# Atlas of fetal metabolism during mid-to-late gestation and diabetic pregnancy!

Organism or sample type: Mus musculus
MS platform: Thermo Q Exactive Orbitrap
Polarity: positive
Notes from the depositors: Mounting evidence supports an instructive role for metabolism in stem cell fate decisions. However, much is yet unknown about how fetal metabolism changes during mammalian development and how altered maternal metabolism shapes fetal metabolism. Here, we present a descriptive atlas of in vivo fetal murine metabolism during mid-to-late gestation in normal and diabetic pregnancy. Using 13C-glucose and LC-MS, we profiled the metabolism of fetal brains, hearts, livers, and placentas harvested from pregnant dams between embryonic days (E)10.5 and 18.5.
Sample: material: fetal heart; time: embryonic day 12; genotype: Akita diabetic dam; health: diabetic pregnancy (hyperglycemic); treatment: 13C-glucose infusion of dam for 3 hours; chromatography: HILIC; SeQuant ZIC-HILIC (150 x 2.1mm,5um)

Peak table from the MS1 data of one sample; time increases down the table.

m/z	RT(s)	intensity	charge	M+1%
262.128	285	2.6e4	-	-
514.267	285	2.1e4	-	-
320.181	285	1.9e4	-	-
231.143	285	1.6e4	-	-
299.170	285	1.0e4	-	-
118.120	289	1.6e5	-	-
186.160	289	1.2e5	-	-
150.077	289	8.8e4	-	-
118.095	289	7.1e4	-	-
150.009	289	5.9e4	-	-
664.319	289	2.0e4	-	-
236.112	289	1.9e4	-	-
104.073	289	1.9e4	-	-
248.112	289	1.8e4	-	-
478.184	289	1.5e4	-	-
104.053	292	1.4e5	-	-
213.123	292	1.2e5	1	13
151.058	292	7.9e4	-	-
291.069	292	7.7e4	-	-
765.225	292	7.2e4	1	57
235.164	292	7.0e4	-	-
102.055	292	3.6e4	-	-
176.139	292	3.5e4	-	-
339.620	292	3.0e4	-	-
288.191	292	2.6e4	-	-
202.118	292	2.4e4	-	-
184.060	292	2.4e4	-	-
248.105	292	2.2e4	-	-
192.024	292	2.0e4	-	-
323.137	292	1.9e4	-	-
226.107	292	1.7e4	-	-
400.182	292	1.6e4	-	-
461.137	292	1.5e4	-	-
118.121	295	1.7e5	-	-
119.083	295	1.6e5	-	-
118.092	295	1.3e5	-	-
119.016	295	9.1e4	-	-
118.097	295	7.3e4	-	-
118.093	295	6.9e4	-	-
118.105	295	5.5e4	-	-
150.107	295	4.2e4	-	-
151.055	295	3.8e4	-	-
127.061	295	2.5e4	-	-
110.072	295	1.8e4	-	-
127.073	295	1.6e4	-	-
266.088	295	1.4e4	-	-
139.111	295	1.1e4	-	-
269.087	299	1.5e5	1	19
243.052	299	8.2e4	-	-
118.077	299	7.7e4	-	-
136.042	299	6.5e4	-	-
176.128	299	6.1e4	-	-
118.066	299	4.7e4	-	-
141.029	299	3.8e4	-	-
227.063	299	3.2e4	-	-
307.043	299	2.8e4	-	-
205.063	299	2.3e4	-	-
154.990	299	2.2e4	-	-
186.076	299	2.1e4	-	-
118.062	299	2.1e4	-	-
363.140	299	1.8e4	-	-
118.074	302	1.5e5	-	-
118.068	302	1.1e5	-	-
154.072	302	1.1e5	-	-
132.065	302	9.8e4	-	-
146.060	302	8.8e4	-	-
114.055	302	8.8e4	-	-
409.186	302	7.7e4	-	-
144.080	302	4.8e4	-	-
204.086	302	4.7e4	-	-
230.149	302	4.2e4	-	-
618.181	302	3.7e4	-	-
820.263	302	3.5e4	-	-
473.176	302	3.1e4	-	-
90.092	302	3.0e4	-	-
106.050	302	2.8e4	-	-
249.060	302	2.8e4	-	-
375.201	302	2.7e4	-	-
551.182	302	2.7e4	-	-
468.242	302	2.2e4	-	-
405.197	302	1.9e4	-	-
230.157	302	1.6e4	-	-
424.185	302	1.3e4	-	-
118.053	305	1.3e5	-	-
118.104	305	1.2e5	-	-
150.079	305	5.1e4	-	-
194.048	305	4.6e4	-	-
150.040	305	4.2e4	-	-
212.051	305	3.4e4	-	-
170.060	305	2.2e4	-	-
213.159	305	1.5e4	-	-
245.015	308	9.8e4	-	-
328.204	308	5.8e4	1	28
456.102	308	5.0e4	-	-
212.136	308	4.7e4	-	-
418.163	308	4.1e4	-	-
327.007	308	3.8e4	-	-
227.113	308	3.6e4	-	-
159.091	308	3.2e4	-	-
308.160	308	2.4e4	-	-
372.150	308	2.1e4	-	-
645.208	308	2.1e4	-	-
512.098	308	2.1e4	-	-
339.058	308	1.6e4	-	-
139.050	312	1.5e5	-	-
350.102	312	1.5e5	-	-
332.146	312	1.3e5	1	12
157.060	312	1.1e5	-	-
152.047	312	9.9e4	-	-
382.199	312	8.3e4	1	20
445.060	312	6.9e4	-	-
656.146	312	4.6e4	-	-
184.071	312	4.3e4	-	-
406.181	312	2.8e4	-	-
645.104	312	2.2e4	-	-
199.063	312	2.0e4	-	-
215.138	312	1.8e4	-	-
238.107	312	1.7e4	-	-
201.082	312	1.6e4	-	-
173.081	312	1.4e4	-	-
227.138	312	1.3e4	-	-
183.101	312	1.3e4	-	-
103.087	312	1.1e4	-	-
401.096	315	1.7e5	1	11
838.202	315	1.2e5	1	47
160.060	315	1.2e5	1	17
231.097	315	7.9e4	1	18
261.144	315	6.1e4	-	-
147.076	315	5.5e4	-	-
239.007	315	4.9e4	-	-
279.029	315	4.5e4	-	-
212.078	315	3.9e4	-	-
342.201	315	3.7e4	-	-
433.330	315	3.4e4	-	-
301.010	315	3.2e4	-	-
412.138	315	3.2e4	-	-
657.201	315	2.9e4	-	-
232.094	315	2.7e4	-	-
310.149	315	2.3e4	-	-
450.095	315	2.3e4	-	-
168.069	315	2.2e4	-	-
141.113	315	2.1e4	-	-
271.128	315	2.0e4	-	-
167.045	315	1.9e4	-	-
467.042	315	1.9e4	-	-
202.107	315	1.8e4	-	-
213.112	315	1.7e4	-	-
232.117	315	1.7e4	-	-
300.308	315	1.6e4	-	-
141.091	315	1.5e4	-	-
667.086	315	1.4e4	-	-
178.035	315	1.4e4	-	-
808.580	315	1.4e4	-	-
156.065	315	1.3e4	-	-
617.178	318	1.4e5	-	-
423.182	318	9.5e4	-	-
371.157	318	7.6e4	-	-
162.112	318	5.9e4	-	-
816.219	318	5.3e4	1	51
212.117	318	4.9e4	-	-
308.090	318	3.7e4	-	-
295.128	318	3.2e4	-	-
244.117	318	2.8e4	-	-
158.165	318	2.7e4	-	-
348.141	318	2.6e4	-	-
191.110	318	2.4e4	-	-
201.021	318	2.3e4	-	-
243.137	318	2.3e4	-	-
420.196	318	1.6e4	-	-
439.209	318	1.5e4	-	-
401.194	318	1.5e4	-	-
192.159	318	1.4e4	-	-
244.190	318	1.2e4	-	-
212.060	321	1.8e5	1	8
212.105	321	1.1e5	-	-
455.179	321	6.6e4	-	-
212.010	321	6.4e4	-	-
212.075	321	4.7e4	-	-
266.123	321	3.8e4	-	-
238.128	321	3.5e4	-	-
164.066	321	3.5e4	-	-
359.183	321	3.1e4	-	-
274.175	321	3.1e4	-	-
444.138	321	3.0e4	-	-
437.042	321	2.9e4	-	-
212.123	321	2.6e4	-	-
223.096	321	1.7e4	-	-
230.113	321	1.6e4	-	-
257.168	321	1.3e4	-	-
615.182	321	1.0e4	-	-
224.112	324	1.4e5	1	11
175.071	324	1.3e5	-	-
258.119	324	1.2e5	1	10
282.082	324	1.1e5	-	-
212.111	324	7.1e4	-	-
278.123	324	4.0e4	1	26
158.045	324	2.4e4	-	-
487.177	324	2.2e4	-	-
151.111	324	2.0e4	-	-
197.053	324	2.0e4	-	-
